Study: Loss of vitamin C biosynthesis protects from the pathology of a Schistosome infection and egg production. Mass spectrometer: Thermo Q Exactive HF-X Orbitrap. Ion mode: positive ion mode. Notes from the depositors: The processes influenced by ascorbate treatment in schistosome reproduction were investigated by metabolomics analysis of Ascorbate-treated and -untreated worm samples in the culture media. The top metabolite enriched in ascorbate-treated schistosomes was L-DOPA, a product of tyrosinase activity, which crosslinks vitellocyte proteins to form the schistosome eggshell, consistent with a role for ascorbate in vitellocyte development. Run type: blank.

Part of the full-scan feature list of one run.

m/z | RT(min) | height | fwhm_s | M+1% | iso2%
79.052 | 1.16 | 3.1e6 | 11 | - | -
149.132 | 1.16 | 3.1e6 | 11 | - | -
169.122 | 1.16 | 3.0e6 | 7 | - | -
393.285 | 1.16 | 2.8e6 | 10 | - | -
274.164 | 1.16 | 2.8e6 | 10 | - | -
250.190 | 1.16 | 2.6e6 | 6 | - | -
318.190 | 1.16 | 2.4e6 | 7 | - | -
258.169 | 1.16 | 2.4e6 | 12 | - | -
125.059 | 1.16 | 2.4e6 | 8 | - | -
209.117 | 1.16 | 2.3e6 | 9 | - | -
286.273 | 1.16 | 2.3e6 | 12 | - | -
344.206 | 1.16 | 2.3e6 | 11 | - | -
320.206 | 1.16 | 2.2e6 | 11 | - | -
484.383 | 1.16 | 2.0e6 | 11 | - | -
607.389 | 1.16 | 2.0e6 | 9 | - | -
225.384 | 1.16 | 2.0e6 | 8 | - | -
113.096 | 1.16 | 2.0e6 | 9 | - | -
179.106 | 1.16 | 1.9e6 | 12 | - | -
104.107 | 1.16 | 1.9e6 | 10 | - | -
310.310 | 1.16 | 1.8e6 | 11 | - | -
272.257 | 1.16 | 1.8e6 | 6 | - | -
486.360 | 1.16 | 1.7e6 | 15 | - | -
360.237 | 1.16 | 1.6e6 | 8 | - | -
372.238 | 1.16 | 1.6e6 | 9 | - | -
460.149 | 1.16 | 1.6e6 | 9 | - | -
336.282 | 1.16 | 1.6e6 | 10 | - | -
237.148 | 1.16 | 1.5e6 | 14 | - | -
316.212 | 1.17 | 1.1e9 | 11 | 16 | 1
109.101 | 1.17 | 6.1e7 | 14 | 6 | -
123.080 | 1.17 | 2.5e7 | 14 | 6 | -
283.117 | 1.17 | 2.0e7 | 11 | 14 | -
243.182 | 1.17 | 1.3e7 | 9 | 30 | -
284.206 | 1.17 | 1.1e7 | 10 | 12 | -
111.080 | 1.17 | 8.5e6 | 12 | - | -
223.153 | 1.17 | 7.6e6 | 7 | 20 | 20
85.065 | 1.17 | 7.0e6 | 14 | - | -
99.080 | 1.17 | 6.2e6 | 11 | - | -
125.096 | 1.17 | 5.6e6 | 14 | - | -
376.232 | 1.17 | 5.6e6 | 11 | - | -
99.044 | 1.17 | 5.3e6 | 9 | - | -
211.132 | 1.17 | 4.4e6 | 11 | - | -
332.206 | 1.17 | 4.3e6 | 12 | - | -
181.122 | 1.17 | 4.2e6 | 9 | - | -
80.049 | 1.17 | 4.2e6 | 15 | - | -
169.085 | 1.17 | 3.9e6 | 11 | - | -
167.106 | 1.17 | 3.5e6 | 14 | - | -
111.044 | 1.17 | 3.4e6 | 11 | - | -
115.039 | 1.17 | 3.0e6 | 6 | - | -
103.075 | 1.17 | 3.0e6 | 9 | - | -
261.109 | 1.17 | 2.7e6 | 9 | - | -
139.075 | 1.17 | 2.7e6 | 14 | - | -
441.129 | 1.17 | 2.6e6 | 8 | - | -
101.059 | 1.17 | 2.5e6 | 14 | - | -
168.138 | 1.17 | 2.5e6 | 14 | - | -
369.169 | 1.17 | 2.4e6 | 8 | - | -
193.122 | 1.17 | 2.3e6 | 10 | - | -
167.142 | 1.17 | 2.2e6 | 8 | - | -
246.169 | 1.17 | 2.1e6 | 12 | - | -
472.309 | 1.17 | 2.0e6 | 10 | - | -
232.190 | 1.17 | 2.0e6 | 10 | - | -
129.091 | 1.17 | 2.0e6 | 9 | - | -
272.149 | 1.17 | 1.9e6 | 14 | - | -
241.143 | 1.17 | 1.9e6 | 9 | - | -
231.133 | 1.17 | 1.8e6 | 8 | - | -
295.226 | 1.17 | 1.8e6 | 10 | - | -
257.057 | 1.17 | 1.7e6 | 10 | - | -
311.221 | 1.17 | 1.7e6 | 11 | - | -
714.423 | 1.17 | 1.7e6 | 7 | - | -
179.142 | 1.17 | 1.6e6 | 14 | - | -
198.112 | 1.17 | 1.6e6 | 9 | - | -
79.052 | 1.17 | 1.6e6 | 12 | - | -
362.216 | 1.17 | 1.6e6 | 14 | - | -
131.070 | 1.17 | 1.5e6 | 14 | - | -
240.180 | 1.19 | 8.1e7 | 8 | 6 | -
184.169 | 1.19 | 1.4e7 | 10 | 10 | -
228.195 | 1.19 | 9.2e6 | 10 | 12 | -
245.135 | 1.19 | 8.8e6 | 8 | - | -
115.075 | 1.19 | 5.4e6 | 14 | - | -
230.174 | 1.19 | 4.2e6 | 12 | - | -
265.106 | 1.19 | 4.1e6 | 12 | - | -
419.169 | 1.19 | 3.7e6 | 10 | - | -
127.075 | 1.19 | 2.9e6 | 10 | - | -
388.232 | 1.19 | 2.8e6 | 8 | - | -
183.101 | 1.19 | 2.6e6 | 14 | - | -
185.116 | 1.19 | 2.3e6 | 10 | - | -
200.128 | 1.19 | 2.1e6 | 10 | - | -
147.116 | 1.19 | 2.0e6 | 12 | - | -
262.164 | 1.19 | 1.9e6 | 11 | - | -
239.163 | 1.19 | 1.8e6 | 10 | - | -
165.127 | 1.19 | 1.7e6 | 14 | - | -
441.151 | 1.19 | 1.7e6 | 8 | - | -
163.111 | 1.19 | 1.5e6 | 11 | - | -
430.206 | 1.19 | 1.5e6 | 6 | - | -
212.128 | 1.19 | 1.5e6 | 12 | - | -
485.357 | 1.21 | 7.4e6 | 11 | - | -
316.201 | 1.21 | 5.1e6 | 7 | - | -
202.107 | 1.21 | 3.9e6 | 8 | - | -
332.315 | 1.21 | 3.3e6 | 10 | - | -
220.146 | 1.21 | 2.6e6 | 8 | - | -
165.091 | 1.21 | 2.4e6 | 11 | - | -
267.195 | 1.21 | 1.9e6 | 11 | - | -
214.143 | 1.21 | 1.8e6 | 10 | - | -
132.080 | 1.21 | 1.7e6 | 12 | - | -
258.206 | 1.21 | 1.7e6 | 12 | - | -
227.127 | 1.21 | 1.6e6 | 11 | - | -
216.123 | 1.23 | 2.1e7 | 8 | 10 | -
212.200 | 1.23 | 8.7e6 | 11 | 11 | -
302.159 | 1.23 | 8.3e6 | 9 | 15 | -
401.158 | 1.23 | 7.4e6 | 11 | 29 | -
142.122 | 1.23 | 6.4e6 | 8 | - | -
155.106 | 1.23 | 4.7e6 | 15 | - | -
198.148 | 1.23 | 3.2e6 | 9 | - | -
226.143 | 1.23 | 1.6e6 | 8 | - | -
255.158 | 1.25 | 9.4e6 | 7 | 14 | -
367.131 | 1.25 | 3.2e6 | 6 | - | -
678.472 | 1.25 | 2.3e6 | 12 | - | -
602.373 | 1.25 | 2.0e6 | 7 | - | -
193.158 | 1.25 | 1.8e6 | 14 | - | -
758.567 | 1.25 | 1.6e6 | 8 | - | -
164.106 | 1.25 | 1.5e6 | 7 | - | -
166.086 | 1.27 | 2.0e8 | 9 | 5 | -
288.289 | 1.27 | 1.7e7 | 10 | 12 | -
122.096 | 1.27 | 1.3e7 | 5 | - | -
703.573 | 1.27 | 8.3e6 | 6 | 31 | -
138.054 | 1.27 | 7.7e6 | 8 | - | -
304.284 | 1.27 | 6.5e6 | 6 | - | -
244.154 | 1.27 | 6.3e6 | 5 | - | -
207.112 | 1.27 | 5.9e6 | 9 | - | -
186.112 | 1.27 | 5.7e6 | 7 | - | -
316.320 | 1.27 | 5.3e6 | 9 | - | -
476.305 | 1.27 | 4.6e6 | 6 | - | -
209.138 | 1.27 | 3.8e6 | 5 | - | -
330.299 | 1.27 | 3.3e6 | 10 | - | -
272.185 | 1.27 | 3.1e6 | 8 | - | -
144.101 | 1.27 | 3.1e6 | 8 | - | -
170.153 | 1.27 | 2.6e6 | 11 | - | -
558.347 | 1.27 | 2.5e6 | 6 | - | -
564.357 | 1.27 | 2.3e6 | 6 | - | -
200.164 | 1.27 | 2.2e6 | 9 | - | -
622.405 | 1.27 | 2.0e6 | 6 | - | -
514.321 | 1.27 | 2.0e6 | 5 | - | -
154.122 | 1.27 | 1.6e6 | 6 | - | -
116.107 | 1.27 | 1.6e6 | 14 | - | -
650.436 | 1.27 | 1.5e6 | 7 | - | -
128.107 | 1.29 | 1.3e8 | 3 | - | -
216.195 | 1.29 | 3.2e7 | 5 | - | -
156.138 | 1.29 | 8.1e6 | 5 | - | -
170.117 | 1.29 | 7.7e6 | 6 | - | -
302.268 | 1.29 | 7.2e6 | 11 | 15 | -
165.031 | 1.29 | 6.7e6 | 5 | - | -
432.279 | 1.29 | 5.2e6 | 6 | - | -
108.080 | 1.29 | 4.8e6 | 5 | - | -
388.253 | 1.29 | 3.8e6 | 5 | - | -
202.143 | 1.29 | 3.3e6 | 5 | - | -
186.148 | 1.29 | 2.9e6 | 8 | - | -
138.091 | 1.29 | 2.7e6 | 8 | - | -
360.200 | 1.29 | 2.4e6 | 6 | - | -
327.200 | 1.29 | 1.5e6 | 3 | - | -
140.107 | 1.31 | 4.9e7 | 5 | 3 | -
524.370 | 1.31 | 4.2e7 | 5 | 24 | -
496.338 | 1.31 | 2.2e7 | 6 | 22 | -
172.133 | 1.31 | 2.1e7 | 6 | 6 | -
522.354 | 1.31 | 2.0e7 | 5 | 23 | -
160.042 | 1.31 | 1.7e7 | 5 | - | -
111.117 | 1.31 | 1.0e7 | 5 | - | -
335.105 | 1.31 | 9.2e6 | 5 | 16 | -
126.091 | 1.31 | 9.1e6 | 5 | - | -
158.117 | 1.31 | 7.3e6 | 5 | - | -
176.070 | 1.31 | 6.3e6 | 5 | - | -
544.337 | 1.31 | 4.2e6 | 3 | - | -
239.148 | 1.31 | 3.2e6 | 3 | - | -
302.195 | 1.32 | 2.4e7 | 5 | 9 | -
226.179 | 1.32 | 8.4e6 | 5 | - | -
195.122 | 1.32 | 6.2e6 | 5 | - | -
114.091 | 1.32 | 5.7e6 | 12 | - | -
244.190 | 1.32 | 5.0e6 | 15 | - | -
208.154 | 1.32 | 4.9e6 | 5 | - | -
247.166 | 1.32 | 4.1e6 | 3 | - | -
124.087 | 1.32 | 2.5e6 | 6 | - | -
206.138 | 1.32 | 2.2e6 | 6 | - | -
116.070 | 1.32 | 1.5e6 | 5 | - | -
151.096 | 1.32 | 1.5e6 | 14 | - | -
162.112 | 1.34 | 2.1e6 | 7 | - | -
118.122 | 1.36 | 7.2e6 | 8 | 4 | -
171.112 | 1.36 | 5.1e6 | 12 | - | -
243.206 | 1.36 | 3.7e6 | 9 | 11 | -
86.096 | 1.36 | 2.2e6 | 11 | - | -
134.117 | 1.42 | 5.6e6 | 9 | 4 | -
83.060 | 1.42 | 4.1e6 | 16 | - | -
118.086 | 1.46 | 1.4e7 | 7 | 3 | -
95.060 | 1.53 | 1.8e6 | 49 | - | -
128.107 | 1.68 | 1.2e7 | 7 | - | -
74.060 | 1.76 | 3.9e6 | 9 | - | -
83.060 | 1.80 | 6.9e6 | 40 | - | -
74.096 | 1.80 | 3.8e6 | 24 | - | -
74.096 | 1.86 | 4.5e6 | 5 | - | -
234.076 | 1.86 | 2.8e6 | 9 | - | -
128.107 | 1.91 | 1.1e8 | 7 | 7 | -
212.095 | 1.91 | 5.1e7 | 42 | 4 | -
118.086 | 1.91 | 1.6e7 | 8 | - | -
104.107 | 1.91 | 3.9e6 | 5 | - | -
86.096 | 1.91 | 3.3e6 | 11 | - | -
74.060 | 1.91 | 3.0e6 | 9 | 3 | -
250.050 | 1.91 | 1.9e6 | 17 | 6 | -
88.076 | 1.93 | 6.1e6 | 10 | - | -
144.982 | 1.93 | 4.0e6 | 10 | - | -
128.107 | 1.95 | 8.9e7 | 8 | 0 | -
184.169 | 2.01 | 1.6e6 | 28 | - | -
140.107 | 2.08 | 4.0e6 | 27 | - | -
198.052 | 2.08 | 1.8e6 | 57 | - | -
128.107 | 2.10 | 6.8e7 | 16 | - | -
88.076 | 2.10 | 6.9e6 | 13 | 3 | -
181.026 | 2.10 | 4.9e6 | 56 | - | -
79.990 | 2.10 | 2.9e6 | 25 | - | -
171.149 | 2.18 | 2.0e6 | 74 | - | -
146.980 | 2.25 | 2.1e6 | 25 | - | -
74.096 | 2.39 | 5.5e6 | 9 | - | -
88.076 | 2.41 | 7.2e6 | 9 | - | -
83.060 | 2.41 | 3.9e6 | 7 | - | -
104.107 | 2.41 | 2.9e6 | 10 | 4 | -
79.990 | 2.41 | 2.8e6 | 6 | - | -
88.076 | 2.50 | 6.8e6 | 6 | - | -
88.076 | 2.58 | 6.9e6 | 11 | - | -
243.206 | 2.67 | 1.7e7 | 15 | 8 | -
144.982 | 2.67 | 1.6e7 | 25 | 2 | 37
230.139 | 2.67 | 2.1e6 | 30 | - | -
88.076 | 2.69 | 6.6e6 | 26 | - | -
272.185 | 2.73 | 2.7e7 | 10 | 9 | -
124.087 | 2.73 | 1.6e7 | 5 | 2 | -
208.154 | 2.73 | 1.3e7 | 6 | 5 | -
494.564 | 2.73 | 1.0e7 | 6 | 31 | 5
466.533 | 2.73 | 1.0e7 | 6 | 30 | 5
395.398 | 2.73 | 6.7e6 | 6 | 20 | 3
522.595 | 2.73 | 2.8e6 | 6 | 34 | 7
423.429 | 2.73 | 2.2e6 | 9 | 31 | -
524.370 | 2.75 | 7.0e7 | 5 | 24 | 3
522.354 | 2.75 | 4.1e7 | 5 | 21 | -
202.180 | 2.75 | 3.8e7 | 9 | 8 | -
520.338 | 2.75 | 9.3e6 | 6 | 26 | -
123.055 | 2.75 | 9.2e6 | 3 | 3 | -
160.042 | 2.75 | 7.0e6 | 5 | - | -
544.338 | 2.75 | 6.4e6 | 5 | 28 | -
125.071 | 2.75 | 4.3e6 | 5 | - | -
438.502 | 2.75 | 4.0e6 | 6 | 29 | 5
335.105 | 2.75 | 3.9e6 | 5 | 18 | -
703.573 | 2.75 | 3.7e6 | 7 | 47 | 9
176.070 | 2.75 | 2.7e6 | 5 | 11 | -
570.354 | 2.75 | 2.6e6 | 5 | 35 | -
546.353 | 2.75 | 2.5e6 | 6 | 29 | -
97.039 | 2.75 | 2.3e6 | 5 | - | -
496.339 | 2.77 | 5.1e7 | 5 | 21 | 3
188.128 | 2.77 | 8.5e6 | 6 | - | -
226.179 | 2.77 | 7.1e6 | 5 | 9 | -
244.190 | 2.77 | 4.6e6 | 5 | 11 | -
494.322 | 2.77 | 2.5e6 | 5 | 29 | -
510.354 | 2.77 | 1.8e6 | 6 | 26 | -
130.086 | 2.77 | 1.8e6 | 5 | - | -
235.119 | 2.84 | 2.7e7 | 11 | 5 | -
118.086 | 2.84 | 1.4e7 | 17 | 2 | -
83.060 | 2.84 | 5.7e6 | 16 | - | -
79.990 | 2.84 | 3.3e6 | 23 | - | -
178.122 | 2.84 | 3.2e6 | 14 | - | -
105.042 | 2.84 | 2.6e6 | 10 | - | -
118.122 | 2.96 | 2.6e6 | 16 | - | -
83.060 | 3.03 | 6.3e6 | 10 | - | -
95.060 | 3.03 | 2.0e6 | 41 | - | -
162.112 | 3.03 | 1.9e6 | 19 | - | -
122.081 | 3.03 | 1.7e6 | 38 | 3 | -
83.060 | 3.09 | 5.9e6 | 5 | - | -
104.107 | 3.09 | 5.0e6 | 7 | 2 | -
86.096 | 3.09 | 2.5e6 | 9 | - | -
214.252 | 3.11 | 4.7e6 | 16 | 10 | -
234.076 | 3.11 | 1.9e6 | 42 | - | -
74.096 | 3.13 | 6.2e6 | 16 | 4 | -
88.076 | 3.19 | 5.6e6 | 25 | - | -
171.149 | 3.19 | 2.0e6 | 75 | - | -
83.060 | 3.22 | 5.5e6 | 15 | - | -
79.990 | 3.22 | 1.9e6 | 5 | - | -
272.294 | 3.30 | 1.1e7 | 18 | 13 | 1
74.096 | 3.30 | 5.7e6 | 9 | - | -
355.063 | 3.30 | 3.7e6 | 14 | 18 | 5
124.087 | 3.30 | 2.6e6 | 5 | - | -
79.990 | 3.30 | 2.2e6 | 8 | - | -
250.050 | 3.36 | 1.8e6 | 42 | - | -
118.086 | 3.38 | 7.8e6 | 8 | - | -
124.087 | 3.40 | 3.2e6 | 16 | - | -
244.263 | 3.41 | 2.2e7 | 16 | 10 | 1
332.330 | 3.43 | 1.6e6 | 21 | 22 | -
83.060 | 3.53 | 6.3e6 | 9 | - | -
247.166 | 3.53 | 1.9e6 | 23 | 8 | -
178.122 | 3.55 | 5.2e6 | 41 | - | -
284.330 | 3.55 | 4.1e6 | 22 | 13 | 1
302.195 | 3.55 | 2.1e6 | 18 | 13 | -
118.122 | 3.57 | 5.1e6 | 14 | - | -
171.149 | 3.59 | 1.9e6 | 18 | - | -
83.060 | 3.61 | 5.5e6 | 8 | - | -
74.096 | 3.61 | 4.1e6 | 9 | - | -
118.122 | 3.70 | 7.7e6 | 8 | - | -
202.180 | 3.76 | 1.5e8 | 14 | 11 | -
102.091 | 3.76 | 4.6e6 | 15 | 3 | -
246.186 | 3.76 | 2.4e6 | 13 | 10 | -
88.076 | 3.78 | 1.9e6 | 5 | - | -
118.122 | 3.86 | 1.4e7 | 5 | 3 | -
74.096 | 3.86 | 4.5e6 | 6 | - | -
86.096 | 3.86 | 3.6e6 | 21 | - | -
118.122 | 3.91 | 1.3e7 | 7 | - | -
150.112 | 3.95 | 7.0e6 | 6 | 2 | -
83.060 | 3.97 | 7.1e6 | 12 | 4 | -
118.086 | 3.99 | 6.9e6 | 6 | - | -
178.122 | 3.99 | 4.2e6 | 25 | - | -
206.117 | 4.07 | 9.3e6 | 15 | 9 | -
114.066 | 4.07 | 3.6e6 | 7 | - | -
88.076 | 4.13 | 2.3e6 | 27 | - | -
134.117 | 4.16 | 1.4e7 | 15 | 4 | -
83.060 | 4.16 | 7.4e6 | 15 | - | -
118.086 | 4.16 | 6.0e6 | 16 | - | -
74.096 | 4.22 | 6.8e6 | 7 | - | -
95.060 | 4.22 | 2.1e6 | 22 | - | -
114.066 | 4.26 | 7.0e6 | 8 | - | -
83.060 | 4.28 | 6.2e6 | 3 | - | -
114.066 | 4.32 | 8.5e6 | 10 | 2 | -
83.060 | 4.32 | 6.1e6 | 13 | - | -
118.086 | 4.32 | 4.9e6 | 14 | - | -
74.096 | 4.38 | 7.7e6 | 13 | - | -
171.149 | 4.44 | 2.2e6 | 66 | - | -
83.060 | 4.49 | 5.5e6 | 5 | - | -
170.129 | 4.59 | 4.5e6 | 22 | 3 | -
95.060 | 4.59 | 2.3e6 | 22 | - | -
74.096 | 4.63 | 8.9e6 | 12 | 3 | -
74.096 | 4.73 | 7.4e6 | 6 | - | -
95.060 | 4.75 | 1.7e6 | 14 | - | -
74.096 | 4.77 | 6.8e6 | 7 | - | -
88.076 | 4.78 | 2.2e6 | 15 | - | -
118.086 | 4.82 | 4.5e6 | 8 | - | -
74.096 | 4.84 | 7.0e6 | 7 | - | -
120.081 | 4.84 | 3.3e6 | 5 | - | -
104.992 | 4.86 | 2.0e6 | 8 | - | -
120.081 | 4.88 | 8.6e6 | 3 | - | -
104.992 | 4.92 | 1.5e6 | 13 | - | -
120.081 | 4.94 | 1.2e7 | 3 | - | -
167.089 | 4.96 | 1.6e6 | 8 | 4 | -
120.081 | 4.98 | 1.6e7 | 5 | 5 | -
103.054 | 4.98 | 1.5e6 | 10 | 6 | -
118.086 | 5.00 | 1.7e7 | 13 | - | -
166.086 | 5.02 | 2.7e7 | 13 | - | -
132.102 | 5.02 | 1.4e7 | 7 | 5 | -
120.081 | 5.05 | 1.3e7 | 6 | 6 | -
88.076 | 5.07 | 2.3e6 | 18 | - | -
171.149 | 5.09 | 1.7e6 | 20 | - | -
132.102 | 5.11 | 3.4e7 | 12 | - | -
118.086 | 5.13 | 3.0e7 | 7 | - | -
86.096 | 5.17 | 1.1e7 | 10 | - | -
181.028 | 5.17 | 7.5e6 | 13 | - | -
83.060 | 5.17 | 6.5e6 | 15 | - | -
95.060 | 5.17 | 1.7e6 | 33 | - | -
132.102 | 5.30 | 4.6e7 | 21 | 5 | -
86.096 | 5.30 | 1.5e7 | 14 | 4 | -
74.096 | 5.34 | 3.0e6 | 8 | - | -
104.992 | 5.34 | 2.8e6 | 17 | - | -
250.050 | 5.34 | 1.9e6 | 6 | 6 | 6
316.211 | 5.34 | 1.8e6 | 5 | - | -
118.086 | 5.36 | 3.8e7 | 5 | 4 | -
171.149 | 5.36 | 1.5e6 | 34 | - | -
181.028 | 5.38 | 8.3e6 | 23 | - | -
83.060 | 5.38 | 5.9e6 | 8 | - | -
165.051 | 5.38 | 5.5e6 | 38 | - | -
118.086 | 5.40 | 4.9e7 | 8 | 3 | -
150.058 | 5.40 | 1.1e7 | 3 | 3 | -
213.101 | 5.44 | 5.2e6 | 13 | 3 | 2
204.994 | 5.44 | 1.8e6 | 38 | - | -
83.060 | 5.46 | 5.0e6 | 6 | - | -
133.031 | 5.48 | 2.6e6 | 7 | - | -
212.095 | 5.49 | 3.2e7 | 10 | - | -
86.096 | 5.49 | 1.5e7 | 6 | - | -
353.116 | 5.51 | 5.9e6 | 7 | 13 | 3
86.096 | 5.53 | 1.2e7 | 6 | - | -
299.043 | 5.57 | 1.6e6 | 11 | - | -
539.117 | 5.59 | 2.9e6 | 9 | 20 | 67
302.114 | 5.63 | 2.3e6 | 11 | - | -
277.061 | 5.65 | 7.6e7 | 10 | 5 | 3
261.088 | 5.65 | 5.8e7 | 14 | 5 | 4
499.185 | 5.65 | 3.4e7 | 11 | 13 | 5
297.158 | 5.65 | 3.0e7 | 9 | 7 | 2
515.159 | 5.65 | 9.0e6 | 11 | 15 | 13
239.035 | 5.65 | 2.9e6 | 7 | - | -
737.284 | 5.66 | 1.0e7 | 11 | 28 | 11
239.098 | 5.66 | 4.1e6 | 12 | - | -
239.115 | 5.66 | 3.5e6 | 10 | - | -
753.254 | 5.66 | 2.1e6 | 10 | 26 | 21
239.106 | 5.70 | 1.0e9 | 12 | 8 | 4
477.204 | 5.70 | 1.2e8 | 10 | 13 | 6
715.301 | 5.70 | 3.2e6 | 9 | 33 | 18
975.381 | 5.70 | 3.2e6 | 9 | 44 | 25
240.106 | 5.70 | 2.7e6 | 11 | - | -
239.099 | 5.74 | 6.1e6 | 10 | - | -
239.173 | 5.74 | 2.3e6 | 12 | - | -
240.103 | 5.74 | 2.1e6 | 12 | - | -
450.192 | 5.78 | 4.5e6 | 8 | 15 | 8
118.086 | 5.82 | 3.6e7 | 11 | - | -
95.060 | 5.82 | 4.6e6 | 5 | - | -
